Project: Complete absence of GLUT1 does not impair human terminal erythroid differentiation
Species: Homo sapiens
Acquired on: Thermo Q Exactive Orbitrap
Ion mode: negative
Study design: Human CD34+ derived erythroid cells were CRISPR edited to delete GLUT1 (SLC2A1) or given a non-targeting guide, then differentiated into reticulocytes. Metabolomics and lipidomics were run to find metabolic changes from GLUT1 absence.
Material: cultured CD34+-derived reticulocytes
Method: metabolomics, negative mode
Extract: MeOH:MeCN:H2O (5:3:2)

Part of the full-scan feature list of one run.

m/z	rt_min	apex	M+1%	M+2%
172.894	3.86	6.3e3	-	-
158.969	3.86	5.4e3	-	-
261.059	3.86	4.1e3	-	-
236.887	3.87	2.1e4	-	-
123.979	3.87	1.5e4	-	-
274.872	3.87	1.4e4	-	-
116.958	3.87	1.1e4	-	-
197.894	3.87	9.2e3	-	-
254.809	3.87	8.2e3	-	-
156.924	3.87	5.9e3	-	-
115.938	3.87	4.9e3	-	-
178.972	3.88	2.1e4	-	-
200.942	3.88	1.9e4	-	-
118.931	3.88	1.7e4	-	-
154.927	3.88	1.6e4	-	-
194.946	3.88	9.3e3	-	-
312.908	3.88	6.2e3	-	-
296.820	3.88	5.0e3	-	-
278.920	3.88	4.5e3	-	-
114.979	3.88	8.4e3	-	-
147.028	3.88	5.5e3	-	-
335.902	3.88	4.5e3	-	-
94.028	3.88	4.1e3	-	-
319.044	3.88	3.9e3	-	-
198.953	3.89	5.0e4	-	-
276.931	3.89	2.0e4	-	-
256.902	3.89	2.0e4	-	-
273.883	3.89	1.7e4	-	-
336.898	3.89	1.6e4	-	-
394.867	3.89	1.1e4	-	-
339.003	3.89	9.0e3	-	-
238.835	3.89	7.9e3	-	-
222.871	3.89	7.6e3	-	-
252.924	3.89	7.3e3	-	-
276.862	3.89	7.1e3	-	-
254.913	3.89	5.7e3	-	-
276.895	3.89	5.3e3	-	-
138.986	3.89	5.1e3	-	-
275.935	3.89	4.8e3	-	-
216.887	3.89	4.1e3	-	-
